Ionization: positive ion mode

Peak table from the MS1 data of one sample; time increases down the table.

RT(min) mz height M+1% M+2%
1.47 444.971 1.7e1 - -
1.47 115.040 1.3e1 - -
1.48 227.015 6.8e1 - -
1.48 130.051 3.2e1 - -
1.48 148.058 2.4e1 - -
1.48 189.039 2.3e1 - -
1.48 447.976 1.6e1 - -
1.48 403.975 1.2e1 - -
1.49 338.089 6.5e1 - -
1.49 387.977 1.2e1 - -
1.50 409.015 3.3e1 - -
1.50 322.579 2.3e1 - -
1.50 588.069 1.1e1 - -
1.51 147.027 5.1e1 - -
1.51 175.024 4.8e1 - -
1.51 215.017 4.1e1 - -
1.51 248.036 4.1e1 - -
1.51 277.031 2.8e1 - -
1.51 406.140 2.3e1 - -
1.51 229.154 5.9e1 - -
1.51 291.957 2.6e1 - -
1.52 348.070 4.2e1 - -
1.52 189.042 1.6e1 - -
1.53 143.957 1.7e1 - -
1.53 305.988 1.1e1 - -
1.54 201.955 3.1e1 - -
1.57 130.049 4.9e1 - -
1.57 332.138 1.9e1 - -
1.58 153.040 1.8e1 - -
1.58 117.936 1.2e1 - -
1.62 130.971 4.1e1 - -
1.62 170.082 3.3e1 - -
1.63 201.952 1.5e1 - -
1.66 114.975 1.8e1 - -
1.67 130.966 3.9e1 - -
1.67 129.025 1.2e1 - -
1.67 201.955 1.2e1 - -
1.69 166.058 3.9e1 - -
1.71 143.960 2.9e1 - -
1.71 114.070 1.1e1 - -
1.72 139.002 1.4e1 - -
1.74 128.951 4.5e1 - -
1.74 117.936 2.3e1 - -
1.76 143.958 3.0e1 - -
1.76 114.974 1.3e1 - -
1.77 275.989 1.1e1 - -
1.78 241.885 1.3e1 - -
1.80 145.931 2.7e1 - -
1.80 107.951 1.4e1 - -
1.81 130.050 3.9e1 - -
1.81 643.168 3.7e1 - -
1.81 186.959 2.3e1 - -
1.83 156.969 1.3e1 - -
1.83 345.005 1.2e1 - -
1.83 157.998 1.1e1 - -
1.83 542.062 1.1e1 - -
1.84 130.967 3.9e1 - -
1.85 145.950 2.3e1 - -
1.85 114.070 1.2e1 - -
1.87 159.027 1.7e1 - -
1.87 243.049 1.2e1 - -
1.88 119.049 4.8e1 - -
1.88 199.941 2.2e1 - -
1.89 355.077 4.5e1 - -
1.89 290.981 3.5e1 - -
1.89 269.567 1.2e1 - -
1.89 189.958 6.4e1 - -
1.89 259.046 2.7e1 - -
1.90 111.022 1.8e1 - -
1.92 184.984 1.1e1 - -
1.93 205.033 4.9e1 - -
1.94 169.014 4.7e1 - -
1.95 349.068 3.3e1 - -
1.95 143.956 1.6e1 - -
1.96 133.107 4.9e1 - -
2.00 186.957 3.0e1 - -
2.01 156.967 1.3e1 - -
2.02 117.939 1.7e1 - -
2.03 116.069 2.6e1 - -
2.04 133.106 6.6e1 - -
2.05 111.976 1.1e1 - -
2.06 186.070 1.1e1 - -
2.07 145.927 1.8e1 - -
2.09 143.961 2.2e1 - -
2.10 114.970 1.7e1 - -
2.12 171.033 4.6e1 - -
2.14 156.960 1.2e1 - -
2.15 115.964 1.8e1 - -
2.16 384.023 1.3e1 - -
2.16 113.965 5.9e1 - -
2.16 112.960 1.4e1 - -
2.17 145.932 2.2e1 - -
2.18 143.963 1.4e1 - -
2.19 111.020 2.6e1 - -
2.19 481.108 1.7e1 - -
2.27 143.958 1.6e1 - -
2.27 151.095 1.3e1 - -
2.27 186.956 4.2e1 - -
2.30 538.121 2.5e1 - -
2.30 115.964 1.6e1 - -
2.30 100.507 1.5e1 - -
2.33 111.983 1.5e1 - -
2.33 158.000 1.3e1 - -
2.34 112.958 1.4e1 - -
2.38 186.959 3.9e1 - -
2.38 186.953 3.6e1 - -
2.39 171.996 1.3e1 - -
2.43 111.020 2.5e1 - -
2.44 111.016 2.8e1 - -
2.45 187.060 3.5e1 - -
2.45 169.050 3.1e1 - -
2.45 182.968 2.0e1 - -
2.45 115.967 1.6e1 - -
2.46 179.051 1.1e1 - -
2.47 114.971 1.7e1 - -
2.48 110.017 1.1e1 - -
2.49 128.950 5.1e1 - -
2.49 111.990 1.3e1 - -
2.51 219.970 5.1e1 - -
2.51 114.075 1.1e1 - -
2.55 131.051 5.6e1 - -
2.55 156.966 1.3e1 - -
2.55 241.893 1.3e1 - -
2.55 103.056 3.0e1 - -
2.55 182.973 1.5e1 - -
2.56 745.377 1.3e1 - -
2.56 112.018 1.3e1 - -
2.58 179.068 2.4e1 - -
2.60 143.960 1.4e1 - -
2.60 112.015 1.7e1 - -
2.60 100.507 1.2e1 - -
2.60 114.072 1.1e1 - -
2.63 145.925 1.4e1 - -
2.64 117.932 1.3e1 - -
2.66 155.032 3.2e1 - -
2.66 186.958 4.9e1 - -
2.67 115.962 1.8e1 - -
2.69 114.973 1.8e1 - -
2.70 112.955 1.5e1 - -
2.71 141.961 5.6e1 - -
2.73 157.998 1.4e1 - -
2.74 279.138 2.4e1 - -
2.77 114.976 1.2e1 - -
2.78 259.043 6.2e1 - -
2.78 331.003 4.7e1 - -
2.78 145.929 2.1e1 - -
2.79 115.967 1.7e1 - -
2.82 142.963 1.1e1 - -
2.85 233.148 4.8e1 - -
2.85 231.970 2.4e1 - -
2.85 158.007 1.1e1 - -
2.86 111.021 3.1e1 - -
2.86 115.962 1.8e1 - -
2.86 111.987 1.7e1 - -
2.89 141.959 6.5e1 - -
2.89 117.940 2.3e1 - -
2.90 235.144 2.6e1 - -
2.91 360.207 1.6e1 - -
2.92 179.127 1.5e1 - -
2.93 112.015 1.4e1 - -
2.93 114.072 1.2e1 - -
2.93 154.997 1.2e1 - -
2.96 169.979 1.6e1 - -
2.96 143.960 1.2e1 - -
2.98 115.965 2.1e1 - -
2.98 171.989 1.2e1 - -
2.99 141.959 5.1e1 - -
3.00 159.961 1.3e1 - -
3.00 100.509 1.2e1 - -
3.04 186.957 4.7e1 - -
3.04 302.201 1.6e1 - -
3.04 110.019 1.6e1 - -
3.04 158.000 1.3e1 - -
3.08 111.985 1.7e1 - -
3.09 231.171 4.7e1 - -
3.09 114.969 1.6e1 - -
3.09 100.506 1.6e1 - -
3.09 117.937 1.3e1 - -
3.09 149.045 1.2e1 - -
3.09 116.071 1.1e1 - -
3.10 229.152 5.1e1 - -
3.11 757.172 4.3e1 - -
3.14 111.981 1.4e1 - -
3.15 186.959 4.9e1 - -
3.15 700.145 4.6e1 - -
3.19 223.112 2.2e1 - -
3.19 192.064 2.2e1 - -
3.20 130.065 1.8e1 - -
3.20 143.961 1.5e1 - -
3.23 483.044 5.6e1 - -
3.23 406.130 4.5e1 - -
3.24 308.173 1.8e1 - -
3.24 302.123 1.8e1 - -
3.24 295.174 1.1e1 - -
3.26 562.243 6.0e1 - -
3.26 115.073 1.4e1 - -
3.26 141.959 5.8e1 - -
3.29 332.193 1.3e1 - -
3.30 186.958 4.4e1 - -
3.30 359.229 3.2e1 - -
